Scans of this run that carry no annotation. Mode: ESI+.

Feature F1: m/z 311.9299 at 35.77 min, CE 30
57.0705 40
90.9777 48
91.0548 96
106.9512 80
146.9522 43
176.8757 49
179.8916 54
186.1416 51
251.0473 100

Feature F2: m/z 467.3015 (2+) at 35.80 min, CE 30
73.0292 4
80.0552 9
87.0449 13
89.0605 100
90.0637 5
91.5945 17
102.0682 11
124.0810 9
133.0862 86
149.1181 5
155.0997 7
177.1123 31
221.1387 8

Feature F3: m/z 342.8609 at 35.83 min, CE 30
81.9577 4
98.9846 19
101.0240 22
122.9250 100
132.0440 8
139.9150 18
174.9924 11
190.9118 7
327.0787 6

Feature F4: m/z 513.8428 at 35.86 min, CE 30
57.4350 57
59.4665 69
62.2064 62
63.4988 71
63.5834 73
64.7261 71
65.5149 65
91.5897 70
91.5945 100
93.3629 65
106.3579 72
112.8971 91
121.2684 76
122.9249 93
140.5649 68
213.2224 70

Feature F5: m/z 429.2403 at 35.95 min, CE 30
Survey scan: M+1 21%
57.5726 34
77.7138 46
91.5937 100
100.3234 41
119.2714 38
122.9252 49
142.1367 43
153.6061 39
154.2152 40
397.2972 48

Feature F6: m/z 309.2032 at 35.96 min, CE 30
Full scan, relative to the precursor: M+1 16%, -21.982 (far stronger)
54.0018 31
90.9773 98
101.0597 62
122.9251 66
149.0238 92
166.8211 39
176.0525 41
279.8859 44
309.2021 100

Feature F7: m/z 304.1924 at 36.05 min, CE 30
69.0707 27
111.1175 100
112.1208 8
199.1697 7

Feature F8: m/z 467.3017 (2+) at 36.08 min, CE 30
68.2412 8
71.0811 7
71.5530 8
82.7895 7
83.1751 7
87.0449 12
89.0605 73
91.5946 30
102.0677 11
119.9312 9
133.0862 100
149.8896 8
155.0999 11
168.6692 10
177.1123 23
204.8631 9
212.0471 8
235.4558 8
289.3815 10
669.8591 12
733.4844 11

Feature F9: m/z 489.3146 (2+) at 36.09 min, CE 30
73.0659 11
77.7600 11
80.0554 14
87.0451 13
89.0606 100
91.5886 19
91.5948 38
94.9207 11
119.2826 10
122.9252 32
127.4212 11
133.0863 95
134.0898 13
177.1127 41
407.7641 13
453.3853 13
689.5281 15

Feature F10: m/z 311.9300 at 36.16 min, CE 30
76.8755 37
91.0548 100
106.9515 70
136.1562 35
149.0235 43
160.9017 48
176.8766 56
251.0462 49
305.3661 40

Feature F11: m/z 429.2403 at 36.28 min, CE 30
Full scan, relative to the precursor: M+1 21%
104.0486 61
105.0720 71
122.9255 100
161.1579 74
402.4210 73

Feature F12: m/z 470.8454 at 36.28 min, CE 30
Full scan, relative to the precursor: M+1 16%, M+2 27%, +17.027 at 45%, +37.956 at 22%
59.0815 81
124.8964 93
167.1450 100
245.2513 84

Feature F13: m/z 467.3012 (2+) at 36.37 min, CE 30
65.4183 7
70.1338 6
73.0294 11
75.7589 6
87.0450 20
89.0604 100
90.2686 8
90.7123 7
91.5899 11
91.5948 13
102.0684 13
111.0735 8
124.0813 14
133.0863 62
155.0989 12
177.1122 23
192.0681 9
210.7386 8
382.1459 8
383.0140 8
515.7290 8
634.3143 11
746.6377 9
860.6450 12

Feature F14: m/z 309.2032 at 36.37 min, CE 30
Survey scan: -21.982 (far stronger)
76.9155 32
90.9775 65
101.0606 49
149.0234 63
309.2046 100

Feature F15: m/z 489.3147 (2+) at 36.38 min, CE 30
73.0290 15
76.6508 13
87.0443 23
89.0605 100
91.5906 46
102.0684 14
122.9250 32
133.0866 94
177.1127 39
532.6992 17
534.5563 16
577.2835 18
624.4187 17

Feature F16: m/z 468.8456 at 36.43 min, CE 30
51.9738 38
52.9535 38
59.0572 47
78.9655 40
89.0602 75
112.8962 100
146.8397 54
231.9727 52
252.3058 60
274.3442 55

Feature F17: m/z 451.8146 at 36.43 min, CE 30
75.0450 27
93.0552 100
130.8835 21
132.0449 47
143.0736 27
177.8158 25

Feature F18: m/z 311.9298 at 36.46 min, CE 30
91.0549 100
98.9846 38
106.9513 53
133.0228 37
149.0238 62
212.1111 40
251.0471 52
252.0535 41

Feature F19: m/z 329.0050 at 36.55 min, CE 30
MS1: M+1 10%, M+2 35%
98.9848 100
159.0421 9
174.9926 11

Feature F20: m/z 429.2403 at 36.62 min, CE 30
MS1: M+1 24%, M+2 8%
78.9981 47
122.9247 100
220.1269 61
350.1781 58
362.3046 64
367.2736 66
378.3038 73
408.9784 79

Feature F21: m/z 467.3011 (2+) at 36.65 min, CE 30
67.4905 8
72.0635 7
73.0291 12
80.0549 9
87.0446 11
89.0605 100
91.5910 12
91.5956 7
102.0678 11
117.5457 7
133.0863 74
134.0894 8
149.5349 8
177.1121 25
212.9135 7
338.6186 9
375.3668 9
386.7767 10
432.0211 9
924.4867 10

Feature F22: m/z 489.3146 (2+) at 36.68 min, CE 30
69.3670 8
70.8857 9
73.0290 15
75.5646 10
80.0553 22
87.0444 13
89.0606 100
91.5920 23
104.0666 9
115.3853 9
122.9250 23
133.0866 81
168.9088 11
177.1130 26
192.9206 9
194.1051 10
208.9484 10
214.8654 10
224.2370 11
283.7184 12
629.4486 11
778.2795 11

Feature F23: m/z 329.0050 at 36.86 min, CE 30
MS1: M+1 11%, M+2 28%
98.9848 100
159.0422 8
174.9927 10
176.9895 6

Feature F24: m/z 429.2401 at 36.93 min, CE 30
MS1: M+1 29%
82.8901 74
90.0655 75
105.8924 66
122.9249 98
124.9226 100
141.1070 72

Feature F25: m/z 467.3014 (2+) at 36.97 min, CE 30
73.0291 11
80.0551 16
86.0362 9
87.0448 19
89.0605 100
91.5936 60
99.4730 8
102.0686 14
106.0707 9
122.9615 8
131.0709 12
133.0862 93
155.0990 9
177.1126 31
212.8431 10
335.5643 9
926.9333 12

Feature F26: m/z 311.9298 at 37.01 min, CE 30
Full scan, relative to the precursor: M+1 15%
91.0549 100
106.9515 32
149.8950 36
151.1291 33
173.7999 31
176.8760 36
251.0465 43
282.8371 37

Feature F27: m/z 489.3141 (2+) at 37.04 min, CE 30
80.0552 10
87.0448 21
89.0606 100
91.5901 16
91.5959 20
94.8834 7
102.0682 15
122.9248 21
124.0810 8
133.0863 82
134.0909 9
136.1126 8
146.0941 9
155.0998 10
177.1130 19
225.5682 9
238.5029 8
280.5989 10
529.8976 10
692.0839 11
718.2489 9

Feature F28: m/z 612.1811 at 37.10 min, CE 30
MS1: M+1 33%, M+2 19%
57.0272 10
73.0476 42
91.0581 100
135.8781 11
149.0443 15
165.1940 11
167.0558 38
168.0543 13
203.8232 12
239.0953 53
240.0944 24
241.0936 21
285.0099 33
286.0093 28
287.0069 38
299.0626 54
300.0629 28
301.0589 30
344.9760 16
355.0698 70
356.0710 56
357.0684 68
358.0694 16
375.0793 16
545.6326 13

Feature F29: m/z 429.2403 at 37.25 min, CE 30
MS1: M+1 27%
58.3837 25
60.7182 20
61.0228 21
61.2780 20
91.5939 100
105.7038 23
108.4454 24
124.9234 31
129.7449 24
164.2260 21

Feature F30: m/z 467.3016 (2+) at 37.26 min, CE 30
65.3971 6
73.0293 10
80.0555 6
81.8334 6
87.0449 11
87.3482 5
89.0604 100
91.5936 17
102.0682 13
106.6917 6
119.9633 6
124.0812 12
129.6655 6
131.0706 10
131.6051 6
133.0863 71
149.1177 8
155.0999 15
177.1125 26
199.1240 7
214.3348 6
221.1392 8
262.4243 7
283.1733 8
327.2040 7
515.1099 8
633.7106 8

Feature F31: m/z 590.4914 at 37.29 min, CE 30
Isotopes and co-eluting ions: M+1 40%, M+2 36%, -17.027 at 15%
57.0708 65
69.0707 47
71.0864 69
81.0706 84
83.0862 89
95.0862 87
97.1019 100
109.1020 57
111.1174 68
123.1184 43
161.1326 57
211.7928 41
263.2362 61

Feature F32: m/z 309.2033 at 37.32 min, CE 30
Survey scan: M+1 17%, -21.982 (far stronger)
90.9771 55
101.0603 79
122.9250 47
149.0234 71
240.0367 43
274.8833 44
309.2024 100

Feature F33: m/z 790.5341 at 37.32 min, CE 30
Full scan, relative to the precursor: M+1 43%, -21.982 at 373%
90.8975 36
167.9799 61
168.1160 34
436.3219 34
441.2426 47
615.1879 35
652.1357 38
659.8750 39
680.3325 40
745.1000 40
790.5303 100

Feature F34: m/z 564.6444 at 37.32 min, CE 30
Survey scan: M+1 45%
62.7359 2
62.7395 4
62.8511 2
91.5897 2
91.5960 1
122.9248 1
564.6444 100

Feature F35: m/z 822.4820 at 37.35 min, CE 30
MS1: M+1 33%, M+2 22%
84.8850 31
155.1783 29
219.2283 34
264.0309 34
315.7402 40
359.7173 39
497.4276 36
586.2146 42
659.7523 39
800.0079 42
822.4774 100

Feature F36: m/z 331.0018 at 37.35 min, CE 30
98.9848 100
159.0422 9
176.9894 8
191.2066 4
223.0646 12
225.0434 6
279.0318 4

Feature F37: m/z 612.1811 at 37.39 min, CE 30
50.9289 7
57.9176 8
71.9697 8
73.0476 28
91.0582 100
149.0445 12
167.0559 24
220.8529 11
221.0865 16
239.0948 50
240.0954 21
285.0092 42
286.0110 35
287.0092 35
299.0625 33
300.0656 20
314.2782 17
337.2675 10
355.0712 54
356.0705 57
357.0684 61
358.0662 14
373.0797 13
375.0791 13
419.9923 18
420.9944 17

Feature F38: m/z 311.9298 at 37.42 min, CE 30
65.9182 30
87.1083 34
91.0550 100
98.9847 35
106.9513 55
149.0235 47
160.9026 33
176.8767 43
206.8109 35
237.2157 38
251.0470 78
276.0414 35

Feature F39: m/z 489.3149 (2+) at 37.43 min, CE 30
89.0605 100
91.5901 29
91.5960 21
97.8468 9
107.8356 10
118.4592 10
122.0613 12
122.9249 24
133.0864 59
133.9574 11
177.1125 20
254.9479 10
502.6248 12

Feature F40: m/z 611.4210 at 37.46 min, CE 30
73.0475 34
91.0583 100
95.0859 11
122.9243 10
133.1049 9
149.0454 19
167.0558 41
221.0838 12
225.0440 12
239.0955 61
240.0956 27
241.0939 19
248.9521 10
285.0098 67
286.0102 31
287.0050 19
299.0627 67
300.0633 31
301.0600 27
313.2740 21
337.2746 14
355.0713 73
356.0713 84
357.0706 41
369.4353 10
374.0815 12
419.9945 18
550.9478 12

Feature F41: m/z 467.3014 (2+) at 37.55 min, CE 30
73.0291 8
73.4905 6
74.9638 7
80.0555 11
87.0449 14
87.7833 7
89.0605 100
91.5892 16
91.5945 18
92.7688 7
102.0682 22
103.3050 7
124.0808 14
133.0865 81
134.0900 10
147.6821 9
177.1125 26
477.7291 8
494.8966 9
655.1764 8

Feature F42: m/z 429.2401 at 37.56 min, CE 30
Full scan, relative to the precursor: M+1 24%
60.6740 30
73.4931 30
78.0971 30
79.2752 30
84.7011 35
87.6574 35
91.5906 100
91.5964 65
124.9233 55

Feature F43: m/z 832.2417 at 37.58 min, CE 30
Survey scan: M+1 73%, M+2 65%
91.0578 85
97.9424 30
171.1548 33
193.8483 32
239.0966 47
299.0616 100
359.0273 56
436.3036 34

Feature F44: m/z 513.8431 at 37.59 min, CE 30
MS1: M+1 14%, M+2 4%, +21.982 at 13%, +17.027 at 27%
59.1295 20
60.0130 21
64.4216 18
71.6684 17
89.0604 29
91.5940 100
131.5764 19
166.3421 21
249.7477 24

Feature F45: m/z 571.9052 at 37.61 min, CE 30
68.9640 44
91.0549 37
251.9794 48
555.4260 100

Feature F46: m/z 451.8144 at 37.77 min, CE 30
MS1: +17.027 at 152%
54.8952 16
75.0448 31
82.9217 19
93.0555 100
106.0662 17
112.8961 25
132.0443 47
136.0425 20
338.8035 74
382.6575 18

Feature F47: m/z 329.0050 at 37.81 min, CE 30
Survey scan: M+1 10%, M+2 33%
98.9848 100
159.0421 8
174.9924 9
176.9890 5

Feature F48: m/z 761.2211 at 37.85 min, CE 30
67.0549 32
91.0579 79
97.1020 31
139.8596 34
149.0446 37
167.0557 70
239.0951 73
299.0619 100
300.0648 44
301.0616 71
302.9567 33
355.3753 37
360.0284 40
619.5694 45
620.5699 50

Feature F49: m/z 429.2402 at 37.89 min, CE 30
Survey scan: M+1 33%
99.0939 48
122.9248 100
124.0428 50
124.8673 46

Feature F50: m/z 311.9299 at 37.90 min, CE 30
55.3395 25
58.4609 28
91.0551 58
91.5924 100
101.7164 37
123.4638 32
160.9019 62
161.5895 33
176.8751 33

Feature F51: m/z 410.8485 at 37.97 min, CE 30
56.4775 5
59.2273 5
87.7466 6
91.5919 23
122.9251 100
128.6510 6
139.9148 20
175.3485 6
190.9111 9

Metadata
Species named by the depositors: Reticulitermes speratus
Acquired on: Q Exactive
This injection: organism: Reticulitermes speratus; tissue: Queen food; isolate: QF_MT548
